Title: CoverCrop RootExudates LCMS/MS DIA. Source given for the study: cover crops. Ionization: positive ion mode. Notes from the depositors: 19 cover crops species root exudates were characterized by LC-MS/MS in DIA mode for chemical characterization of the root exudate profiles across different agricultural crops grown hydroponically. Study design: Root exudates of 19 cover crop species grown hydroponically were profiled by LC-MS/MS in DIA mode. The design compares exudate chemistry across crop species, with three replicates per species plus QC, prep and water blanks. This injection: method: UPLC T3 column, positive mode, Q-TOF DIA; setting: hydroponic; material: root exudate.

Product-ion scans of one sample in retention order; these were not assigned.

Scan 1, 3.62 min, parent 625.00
m/z  rel_int
89.0598  303
104.1071  219
112.1123  294
120.0806  212
133.0860  394
149.0231  223
184.0732  451
229.0721  339
240.1958  333
258.2070  189
287.1107  309
331.1361  219
393.2087  9999
393.4096  358
394.2166  2218
395.2192  350
405.1723  417
407.1877  615
409.1824  508
471.3529  250
506.3303  1618
507.3340  413

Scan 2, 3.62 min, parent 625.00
m/z  rel_int
89.0597  291
104.1074  249
112.1121  306
120.0803  256
133.0860  422
149.0233  233
184.0730  555
229.0732  262
287.1100  237
331.1357  216
393.2086  9999
393.4094  352
394.2180  2489
395.2198  392
405.1719  470
407.1875  682
409.1825  532
421.1665  227
428.2034  229
471.3529  285
506.3305  1843
507.3328  455

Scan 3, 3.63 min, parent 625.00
m/z  rel_int
89.0597  291
91.0546  222
104.1071  379
112.1120  286
120.0808  233
133.0857  417
149.0230  260
184.0733  824
287.1101  213
393.2089  9999
393.4098  365
394.2200  2856
395.2232  472
405.1730  314
407.1879  733
409.1823  504
410.1914  218
421.1672  331
428.2034  321
471.3539  220
506.3300  1440
507.3336  353

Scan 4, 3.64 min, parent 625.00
m/z  rel_int
89.0598  319
91.0543  156
104.1069  508
112.1122  217
120.0804  159
133.0860  427
149.0233  205
184.0733  1061
331.1359  171
349.1829  182
371.2256  177
393.2089  9999
393.4095  392
394.2194  2927
395.2222  463
407.1880  849
409.1828  521
410.1915  227
421.1670  424
428.2032  408
506.3298  767
507.3329  189

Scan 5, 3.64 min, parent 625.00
m/z  rel_int
89.0598  442
104.1071  487
112.1122  196
133.0860  583
149.0235  186
177.1123  193
184.0735  1039
229.0779  128
331.1370  141
349.1829  231
371.2264  223
393.2093  9999
394.2205  2186
395.2136  243
395.2369  208
407.1884  1112
408.1929  183
409.1828  723
410.1904  238
421.1674  418
428.2043  419
506.3305  467

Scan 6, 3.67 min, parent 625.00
m/z  rel_int
91.0542  846
112.1123  1231
149.0232  1379
166.0541  1072
201.0478  825
215.0522  658
216.0613  849
221.0816  677
240.1958  648
279.0931  651
289.1623  1307
303.1413  1037
331.1365  1983
362.2402  1182
393.2088  9999
394.2137  1850
409.1839  646
447.1470  716
471.3523  746
506.3300  2494
583.2921  1284
583.4537  983

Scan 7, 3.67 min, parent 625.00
m/z  rel_int
91.0541  2488
112.1122  3340
120.0812  2235
149.0235  3845
166.0539  3530
201.0481  2398
210.0447  1968
215.0533  2084
216.0614  2529
279.0949  1986
289.1620  3838
303.1417  3811
317.1563  1876
331.1360  6244
362.2412  2398
393.2090  9999
394.2126  1871
447.1512  2445
477.2287  1986
506.3302  7582
583.2922  3772
583.4545  3261

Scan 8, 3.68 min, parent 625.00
m/z  rel_int
84.9600  2171
91.0546  3447
112.1120  4218
120.0808  3239
149.0239  5078
166.0542  3718
201.0482  2439
215.0529  2549
216.0616  2956
279.0933  2087
289.1622  4694
303.1416  3737
317.1565  2168
331.1364  7831
393.2083  4133
447.1470  2189
477.2300  3217
506.3304  9999
507.3330  2335
583.2921  4506
583.4531  3361
597.2709  2005

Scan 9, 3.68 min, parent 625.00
m/z  rel_int
84.9600  1870
91.0540  2715
112.1122  3759
120.0809  2849
149.0240  5263
166.0542  2722
201.0476  1874
215.0535  2104
216.0611  1896
279.0927  1971
289.1615  5087
303.1409  3383
317.1562  1848
331.1361  6801
393.2065  2502
477.2299  4006
493.2984  2636
506.3308  9999
507.3329  2319
583.2924  4126
583.4544  2495
597.2739  1802

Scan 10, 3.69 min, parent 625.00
m/z  rel_int
91.0540  1925
112.1121  2710
120.0806  1932
149.0233  4865
166.0544  1456
201.0480  1317
215.0527  1551
221.0811  1805
277.0697  1427
279.0932  1489
289.1622  5385
303.1407  1697
331.1360  4030
393.2017  1498
419.1895  1293
477.2296  3388
493.2985  2763
506.3299  9999
507.3319  2529
583.2922  3029
583.4525  1317
597.2719  1304

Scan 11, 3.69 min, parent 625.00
m/z  rel_int
91.0544  1239
112.1120  1470
115.0540  738
120.0805  1075
149.0234  3501
193.0511  801
215.0532  963
221.0815  1781
229.0878  1083
277.0689  1052
279.0949  787
289.1623  4096
301.1258  827
303.1412  942
331.1370  2232
419.1878  731
477.2299  2566
493.2993  1824
506.3310  9999
507.3334  2436
583.2919  1805
597.2722  748

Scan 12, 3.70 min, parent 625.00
m/z  rel_int
91.0543  948
112.1122  1268
120.0811  835
149.0236  2722
193.0503  584
215.0532  729
221.0807  1828
229.0863  1017
277.0705  866
279.0945  665
289.1623  3132
301.1252  629
303.1410  922
317.1570  704
331.1362  1588
351.2017  685
477.2304  2583
478.2342  641
493.2985  1152
506.3309  9999
507.3331  2496
583.2921  1323

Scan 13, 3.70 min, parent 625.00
m/z  rel_int
91.0542  1038
112.1125  1448
120.0815  960
132.0449  748
149.0239  2336
201.0487  716
215.0534  801
221.0816  1960
229.0863  1072
289.1625  2780
303.1417  1313
317.1570  1204
331.1366  1927
351.2024  821
425.2184  806
477.2305  3545
478.2350  714
493.1928  966
493.2998  981
506.3306  9999
507.3333  2529
583.2930  1463

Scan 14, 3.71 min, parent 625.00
m/z  rel_int
91.0545  1367
112.1123  1847
120.0809  1535
149.0236  2311
221.0808  1813
229.0859  1228
289.1623  2505
303.1420  2027
317.1566  2208
331.1364  2353
347.1682  1149
419.1878  1308
425.2181  1710
447.1479  1171
477.2302  5703
478.2342  1177
493.1921  1595
493.2988  1223
506.3308  9999
507.3333  2459
583.2932  2044
595.2198  1346

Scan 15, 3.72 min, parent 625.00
m/z  rel_int
91.0542  2026
112.1124  3564
120.0809  3230
132.0460  1621
149.0238  2409
221.0821  1680
289.1618  2817
303.1420  2976
317.1571  3171
331.1366  3752
347.1672  1859
419.1880  3711
425.2185  3635
447.1498  2318
477.2300  9970
478.2364  1926
493.1924  2434
493.2991  2097
506.3299  9999
507.3324  2411
583.2928  3493
595.2203  4091

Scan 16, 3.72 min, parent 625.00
m/z  rel_int
91.0542  1704
112.1122  3681
120.0809  3554
149.0239  1787
289.1627  2431
303.1416  2173
310.1802  1758
317.1571  2082
331.1368  3945
347.1677  1970
419.1882  4206
425.2180  3503
447.1494  2250
477.2307  9999
478.2340  2095
493.1946  1738
493.2988  2190
505.2990  1615
506.3297  5854
507.3323  1554
583.2925  3069
595.2210  4912

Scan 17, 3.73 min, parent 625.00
m/z  rel_int
91.0547  1516
112.1123  3471
120.0804  2910
132.0456  1420
149.0236  1527
201.0485  1455
279.0947  1575
289.1614  2646
303.1410  1642
310.1809  2279
331.1364  4062
347.1673  2153
361.1467  1556
419.1891  3176
425.2180  2326
447.1479  1832
477.2303  9999
478.2344  2225
493.2986  2130
506.3289  5571
583.2921  2942
595.2198  3889

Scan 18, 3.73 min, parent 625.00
m/z  rel_int
91.0545  1573
112.1122  3449
120.0809  2080
132.0451  1428
149.0244  1710
201.0488  1565
215.0529  1581
289.1617  2561
303.1425  1439
310.1802  2807
331.1363  4301
347.1678  2546
361.1468  1744
419.1881  1938
447.1488  1844
477.2304  9999
478.2333  2098
493.2990  2115
506.3305  9320
507.3324  2164
583.2922  2844
595.2208  2407

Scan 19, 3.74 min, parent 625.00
m/z  rel_int
91.0542  1202
112.1123  2893
120.0810  1197
132.0447  1445
149.0233  1296
201.0492  1223
215.0530  1225
279.0946  1205
289.1619  1555
310.1802  2595
331.1362  3044
347.1679  2068
361.1473  1284
363.1968  990
447.1491  1217
477.2304  8085
478.2336  1644
491.2103  967
493.2994  1377
506.3304  9999
507.3336  2575
583.2936  2168

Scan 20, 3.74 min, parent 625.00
m/z  rel_int
91.0545  1195
112.1122  2932
120.0805  952
132.0448  2232
149.0238  1510
155.1071  1184
201.0487  1193
215.0522  987
279.0947  1185
289.1622  1080
310.1797  3044
331.1365  2932
347.1673  2668
361.1466  1009
363.1986  1311
447.1479  997
477.2304  9125
478.2342  1855
505.1878  930
506.3305  9999
507.3346  2544
583.2915  1836

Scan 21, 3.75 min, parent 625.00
m/z  rel_int
91.0542  1072
112.1121  3125
132.0445  2944
149.0233  1510
155.1069  1359
164.0704  1046
200.0712  1094
201.0484  1201
213.0446  987
215.0530  1009
279.0947  1106
310.1794  2191
331.1366  2531
347.1678  3076
363.1994  1420
447.1505  1214
477.2303  9999
478.2342  2007
491.2110  978
506.3307  6664
507.3326  1421
583.2935  1799

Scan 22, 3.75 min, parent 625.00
m/z  rel_int
55.0544  2210
70.0654  1955
72.0813  1544
77.0392  1339
83.0857  2363
84.9599  2112
86.0970  1437
91.0543  1616
112.1121  4353
132.0446  2788
149.0240  1385
155.1075  1299
164.0709  1072
200.0709  1444
310.1820  1204
331.1368  2309
347.1687  2920
363.1992  1185
477.2317  9999
478.2352  1943
506.3329  2612
583.2954  1208

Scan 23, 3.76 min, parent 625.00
m/z  rel_int
91.0540  716
112.1123  2198
132.0450  1763
149.0237  1268
155.1071  978
200.0705  1443
201.0476  627
215.0531  898
279.0941  663
319.1729  935
331.1364  1452
340.2288  804
347.1681  1903
361.1479  744
363.1980  844
447.1499  838
451.2153  625
477.2303  9999
478.2339  2141
491.2099  853
506.3297  1160
583.2928  1161

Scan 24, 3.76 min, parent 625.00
m/z  rel_int
91.0539  768
112.1120  2127
132.0452  1067
149.0232  1240
155.1067  940
200.0706  1304
201.0491  717
215.0523  1075
279.0936  719
319.1730  1224
331.1355  1385
333.1886  812
340.2270  917
347.1674  1938
361.1475  734
363.1984  1127
447.1485  984
451.2133  793
477.2301  9999
478.2340  1918
491.2106  806
583.2923  1038

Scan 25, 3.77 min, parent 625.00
m/z  rel_int
84.9601  1005
91.0538  1059
112.1121  2761
136.0395  1221
149.0236  1628
155.1065  1473
184.0740  1064
200.0706  1211
201.0478  1034
215.0518  1293
279.0937  956
319.1727  1247
331.1364  2090
333.1874  1759
340.2273  1316
347.1675  2491
363.1980  1680
447.1487  1186
451.2142  1078
477.2297  9999
478.2330  1839
583.2916  1335

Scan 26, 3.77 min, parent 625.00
m/z  rel_int
84.9600  1816
91.0546  1874
112.1122  4318
115.0538  1675
136.0397  2212
149.0233  2705
155.1066  3469
184.0741  2257
201.0463  1560
207.0671  1634
279.0938  1952
331.1365  3427
333.1875  3906
340.2282  2531
347.1676  5219
361.1479  1822
363.1981  2585
447.1488  2066
451.2150  2702
477.2300  9999
478.2340  1943
583.2936  2151

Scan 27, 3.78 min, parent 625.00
m/z  rel_int
91.0545  3508
112.1123  7153
115.0546  3391
136.0394  3628
149.0237  4668
155.1063  8285
184.0735  3630
201.0477  3181
279.0950  3401
331.1363  5229
333.1884  7074
340.2270  4834
347.1676  9999
361.1476  3764
363.1985  4404
433.3257  3037
437.2331  6284
447.1472  3369
451.2141  6567
465.1945  3454
477.2301  8637
583.2919  3432

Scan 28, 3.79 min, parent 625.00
m/z  rel_int
84.9600  2101
91.0547  2595
112.1121  5131
115.0542  2186
135.0446  1966
149.0236  2629
155.1064  6860
201.0485  2408
331.1367  3003
333.1882  5331
340.2277  3396
347.1676  6684
361.1473  2477
363.1994  2800
421.2039  2104
437.2349  9999
438.2402  2162
451.2140  6137
465.1952  2719
477.2308  2475
493.2999  2856
583.2918  2318

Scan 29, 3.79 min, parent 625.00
m/z  rel_int
91.0544  1067
112.1119  2164
115.0542  1020
135.0448  1121
149.0236  1108
155.1070  3396
188.1428  803
201.0479  973
279.0933  956
331.1358  980
333.1879  2298
340.2268  1600
347.1674  2929
361.1475  1202
363.1996  930
421.2047  1099
437.2352  9999
438.2375  1788
451.2147  3906
465.1949  1274
493.2985  1867
583.2939  939

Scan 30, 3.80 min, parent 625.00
m/z  rel_int
84.9601  487
86.0971  509
91.0544  565
112.1122  1142
115.0545  525
133.0854  560
135.0445  751
149.0248  673
155.1067  1268
201.0488  578
279.0957  532
333.1882  1501
340.2287  945
347.1679  1940
361.1485  593
421.2036  600
437.2355  9999
438.2389  1963
451.2150  2480
453.2114  588
465.1955  652
493.2978  1019

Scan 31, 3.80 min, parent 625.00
m/z  rel_int
89.0606  320
91.0549  383
112.1122  647
115.0544  330
133.0869  590
135.0442  441
149.0241  388
155.1066  526
201.0482  348
279.0939  306
333.1879  1208
340.2267  504
347.1678  1421
361.1466  319
421.2052  413
437.2355  9999
438.2390  1954
439.2421  341
451.2151  1523
453.2100  558
465.1953  352
493.2985  559

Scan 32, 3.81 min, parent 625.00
m/z  rel_int
89.0601  287
91.0542  242
112.1120  457
133.0868  516
135.0439  322
149.0231  310
155.1066  227
201.0488  265
333.1884  1240
340.2285  343
347.1673  874
362.2410  252
421.2043  274
437.2351  9999
437.4470  313
438.2385  1814
439.2402  316
447.1469  246
451.2145  1090
453.2094  544
465.1946  249
493.2997  271

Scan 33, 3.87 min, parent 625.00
m/z  rel_int
89.0599  277
91.0541  370
112.1125  554
133.0865  501
137.0840  469
147.0076  278
149.0234  861
192.1017  552
222.1489  389
287.1465  1148
347.1679  484
392.1709  344
437.2355  9999
438.2390  1881
439.2417  341
447.1483  360
451.2142  817
453.2096  573
463.1786  1018
465.1932  336
507.3148  414
584.4381  435

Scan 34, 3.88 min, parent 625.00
m/z  rel_int
91.0545  1411
108.0806  703
112.1121  1367
120.0813  776
134.0605  663
149.0234  2505
150.0916  1074
192.1022  2768
201.0486  669
287.1469  2048
331.1379  724
347.1676  1692
392.1703  1078
425.2180  771
437.2357  9999
438.2389  1913
447.1483  918
451.2150  1008
463.1785  1626
507.3152  1402
521.2562  901
584.4381  1128

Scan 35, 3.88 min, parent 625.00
m/z  rel_int
91.0544  5053
108.0808  2015
112.1123  3095
120.0808  2134
134.0604  2223
149.0234  6869
149.0839  2107
150.0911  3747
192.1019  9999
193.1053  1504
287.1469  2304
347.1678  3852
392.1712  3117
395.2143  1649
425.2174  1701
437.2357  7289
447.1476  1529
463.1782  1742
507.3142  3791
521.2563  3027
584.4373  2715
619.4156  1644

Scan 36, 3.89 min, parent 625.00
m/z  rel_int
91.0544  4450
107.0741  1355
108.0807  1866
112.1124  2113
120.0817  1335
134.0601  2026
149.0235  5170
149.0838  1931
150.0913  3654
165.0701  1157
192.1022  9999
193.1050  1276
344.2426  1321
347.1679  1993
392.1710  2464
395.2148  1188
425.2179  1487
437.2351  1605
507.3145  3088
521.2570  2881
584.4390  1897
619.4150  1390

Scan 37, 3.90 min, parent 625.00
m/z  rel_int
91.0544  4162
107.0746  1326
108.0807  1659
112.1123  1688
121.0290  1012
134.0600  1976
149.0236  4802
149.0839  1815
150.0912  3647
165.0697  1102
192.1021  9999
193.1045  1324
201.0483  898
344.2438  928
347.1678  1102
392.1703  2016
395.2146  964
425.2189  2002
507.3150  2585
521.2565  3562
584.4389  1533
619.4153  1258

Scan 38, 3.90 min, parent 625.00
m/z  rel_int
91.0543  3689
106.0656  837
107.0729  1124
108.0809  1780
112.1121  1384
121.0285  956
134.0600  1814
149.0235  4782
149.0838  1891
150.0912  3349
165.0699  942
170.1175  769
192.1021  9999
193.1046  1448
392.1704  1866
395.2163  909
425.2181  2541
507.3146  2832
521.2568  4025
522.2607  918
584.4379  1470
619.4149  1311

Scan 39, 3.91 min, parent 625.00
m/z  rel_int
91.0543  3313
106.0657  828
107.0741  1321
108.0808  1681
112.1121  1172
121.0297  905
134.0603  1720
149.0234  4289
149.0837  1854
150.0913  3567
165.0706  858
170.1178  840
192.1020  9999
193.1053  1312
392.1706  1748
395.2149  860
425.2182  2541
507.3149  3232
521.2562  4375
522.2607  1005
584.4380  1390
619.4160  1262

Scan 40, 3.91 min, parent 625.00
m/z  rel_int
91.0544  3091
106.0653  752
107.0735  1205
108.0807  1689
112.1123  1023
121.0285  710
134.0602  1832
149.0234  3432
149.0838  2002
150.0912  3562
165.0704  866
170.1171  802
192.1020  9999
193.1051  1368
392.1705  1481
425.2177  1620
507.3145  4226
508.3171  1045
521.2562  4497
522.2601  1020
584.4376  1194
619.4149  1276

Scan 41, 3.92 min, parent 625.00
m/z  rel_int
91.0544  2973
106.0656  752
107.0737  1202
108.0807  1589
112.1120  967
134.0601  1704
149.0236  2256
149.0839  1971
150.0911  3503
165.0702  814
170.1175  767
192.1020  9999
193.1052  1272
392.1704  1277
395.2145  766
425.2178  808
507.3148  4821
508.3174  1203
521.2562  4384
522.2594  1014
584.4382  1041
619.4148  1128

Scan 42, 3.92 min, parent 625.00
m/z  rel_int
91.0543  4055
106.0655  784
107.0744  1319
108.0806  1684
112.1121  952
122.0968  540
134.0599  1691
149.0233  1970
149.0837  1828
150.0911  3376
165.0703  1125
170.1173  777
192.1021  9999
193.1053  1289
392.1709  1204
395.2153  1148
507.3147  5092
508.3180  1323
521.2568  4926
522.2607  1169
584.4375  1262
619.4144  1407

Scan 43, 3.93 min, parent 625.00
m/z  rel_int
91.0543  7060
106.0653  828
107.0739  1260
108.0809  1664
112.1122  1245
134.0603  1828
149.0237  2157
149.0839  1769
150.0913  3374
165.0702  2029
166.0778  922
170.1170  885
192.1020  9999
193.1047  1113
392.1707  1332
395.2151  2330
507.3150  5532
508.3179  1349
521.2568  6318
522.2613  1427
584.4370  1753
619.4149  2297

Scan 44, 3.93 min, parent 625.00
m/z  rel_int
91.0544  9999
107.0738  1080
108.0807  1485
112.1123  1788
134.0601  1423
149.0232  2873
149.0838  1515
150.0912  2893
165.0703  2746
166.0779  1080
170.1176  1208
192.1019  8266
347.1676  1133
392.1721  1428
395.2149  3774
507.3149  6152
508.3169  1398
521.2567  8622
522.2607  2052
584.4376  2722
619.4149  4060
620.4173  1219

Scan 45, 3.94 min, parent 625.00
m/z  rel_int
91.0543  8437
109.1012  1340
112.1122  1736
114.0924  1178
148.1122  1562
149.0236  3567
150.0915  1570
165.0703  2292
166.0791  1064
170.1171  1665
192.1018  4389
347.1684  1433
379.0872  1169
392.1722  1166
395.2150  3984
507.3152  5659
508.3178  1393
521.2566  9999
522.2606  2206
584.4381  2712
619.4150  5434
620.4172  1682

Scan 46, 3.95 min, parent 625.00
m/z  rel_int
91.0543  4538
109.1016  1638
112.1125  1468
148.1124  1328
149.0237  3195
165.0705  1167
166.0503  862
170.1176  2396
192.1024  1683
270.2068  1496
321.2182  855
347.1677  1316
379.0874  929
395.2152  2612
447.1820  852
507.3148  4770
508.3177  1197
521.2570  9999
522.2614  2324
584.4385  1667
619.4156  4511
620.4178  1345

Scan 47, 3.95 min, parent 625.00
m/z  rel_int
91.0543  2258
109.1012  1859
112.1123  1104
148.1121  1070
149.0236  2444
152.1069  759
170.1175  2375
184.1330  860
188.1282  774
270.2062  1575
321.2178  727
333.1880  1134
347.1682  1196
391.1938  773
395.2152  1482
507.3151  4426
508.3180  1103
521.2567  9999
522.2602  2311
584.4379  874
619.4144  3071
620.4177  941

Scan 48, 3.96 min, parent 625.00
m/z  rel_int
85.0287  740
91.0542  1468
100.1122  717
109.1013  1609
112.1120  1082
148.1119  1119
149.0236  1752
152.1074  725
170.1176  2180
184.1332  1062
270.2067  1424
333.1884  1878
347.1677  1222
391.1942  772
395.2149  1105
507.3149  5234
508.3170  1228
521.2563  9999
522.2604  2303
549.2150  681
619.4149  2634
620.4175  736

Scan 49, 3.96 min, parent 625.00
m/z  rel_int
85.0287  1077
91.0543  1415
100.1125  1001
109.1012  1278
112.1120  1301
148.1123  1742
149.0233  1545
170.1177  1881
184.1333  1388
270.2065  1273
333.1885  3415
347.1672  1691
391.1936  1091
395.2147  1146
405.1739  949
507.3145  8393
508.3174  2157
521.2562  9999
522.2601  2339
584.4377  953
619.4144  3625
620.4180  1120

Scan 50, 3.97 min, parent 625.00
m/z  rel_int
91.0544  1406
100.1121  912
112.1124  1366
120.0804  866
148.1122  2722
149.0235  1333
170.1172  925
184.1329  1255
321.2170  892
333.1883  3921
347.1679  2116
391.1931  1124
395.2144  1339
405.1748  1117
407.2260  859
507.3147  9999
508.3179  2583
521.2562  6191
522.2605  1424
584.4379  1390
619.4151  4060
620.4175  1311

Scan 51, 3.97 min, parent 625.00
m/z  rel_int
91.0544  1529
98.0701  624
112.1124  1267
114.0920  918
120.0813  923
148.1123  3357
149.0236  1092
184.1330  731
207.0661  677
321.2168  1110
333.1882  3806
347.1676  2580
391.1938  1276
395.2147  1632
405.1732  1144
407.2242  749
507.3147  9999
508.3175  2563
521.2559  2746
584.4368  1355
619.4142  3293
620.4174  1083

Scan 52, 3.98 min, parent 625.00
m/z  rel_int
91.0541  1433
112.1124  1150
114.0917  886
120.0810  1020
148.1125  2832
149.0238  1070
207.0658  630
321.2174  1709
333.1884  4074
334.1922  590
347.1676  3003
391.1936  1623
395.2147  1997
405.1738  1114
481.2603  708
495.2417  687
507.3150  9999
508.3177  2507
521.2565  1036
584.4387  1207
619.4149  2800
620.4174  782

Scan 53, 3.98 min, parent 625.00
m/z  rel_int
91.0544  1728
112.1120  1361
114.0919  881
120.0808  1377
148.1122  2273
149.0235  1228
321.2172  2549
333.1882  5371
334.1927  792
347.1678  3811
391.1931  2438
395.2144  2214
405.1731  1335
407.2244  945
481.2603  2600
495.2409  1141
507.3145  9999
508.3172  2488
565.2850  734
584.4368  1028
619.4141  2651
620.4168  774

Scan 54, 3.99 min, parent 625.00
m/z  rel_int
91.0544  1821
112.1121  1546
114.0921  917
120.0807  1540
148.1121  1339
149.0233  1483
321.0944  1217
321.2167  2805
333.1881  9237
334.1931  1551
347.1675  4663
391.1935  3310
395.2147  2595
405.1735  1573
407.2238  1222
481.2612  8202
482.2654  1738
495.2404  2279
507.3146  9999
508.3172  2441
584.4370  1031
619.4148  3010

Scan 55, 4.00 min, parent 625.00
m/z  rel_int
91.0543  975
112.1122  845
120.0811  696
133.0864  742
149.0237  852
207.0659  607
321.0947  746
321.2174  1014
333.1881  6865
334.1917  1015
347.1675  2483
391.1935  1991
395.2147  1391
405.1735  705
407.2253  737
481.2612  9999
482.2654  2053
495.2405  1687
497.2363  712
507.3148  5688
508.3178  1378
619.4142  1819

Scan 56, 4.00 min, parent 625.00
m/z  rel_int
91.0545  552
112.1124  508
120.0805  367
133.0864  610
149.0237  482
321.0945  497
333.1879  3994
334.1917  608
347.1672  1236
391.1930  1095
395.2146  593
405.1746  392
407.2250  345
481.2613  9999
482.2651  2029
483.2657  356
495.2405  1121
497.2366  671
507.3147  4419
508.3172  1093
619.4147  1432
620.4174  408

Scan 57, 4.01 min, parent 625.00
m/z  rel_int
89.0599  305
91.0541  380
112.1122  366
133.0870  479
321.0943  362
333.1881  2048
334.1910  306
347.1676  761
377.2139  276
391.1938  677
405.1751  282
459.2788  295
481.2613  9999
481.4833  312
482.2647  2036
483.2673  403
495.2407  797
497.2355  671
507.3145  4118
508.3176  1056
619.4144  1250
620.4179  407

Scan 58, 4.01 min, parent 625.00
m/z  rel_int
89.0600  300
91.0542  302
112.1123  364
133.0867  398
149.0241  218
161.0599  240
321.0949  299
333.1886  1035
347.1680  671
377.2137  350
391.1935  473
459.2798  308
481.2618  9999
481.4841  345
482.2653  2081
483.2679  381
495.2408  610
497.2360  674
507.3152  3762
508.3180  911
619.4148  1195
620.4180  352

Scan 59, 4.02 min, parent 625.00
m/z  rel_int
89.0598  286
91.0542  233
112.1122  282
133.0749  253
133.0869  421
177.1125  231
321.0957  223
333.1886  566
347.1679  641
377.2135  392
391.1932  405
459.2802  329
481.2618  9999
481.4838  359
482.2656  2062
483.2679  380
495.2417  577
497.2359  642
507.3152  2856
508.3183  704
619.4152  1113
620.4174  359

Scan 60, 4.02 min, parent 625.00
m/z  rel_int
89.0598  278
112.1122  286
133.0751  251
133.0864  457
161.0607  226
321.0953  226
333.1887  443
347.1682  644
355.2023  345
377.2142  414
391.1938  505
459.2791  283
481.2619  9999
481.4839  356
482.2656  2051
483.2677  391
495.2413  522
497.2358  645
507.3149  2230
508.3184  579
619.4149  1166
620.4182  380
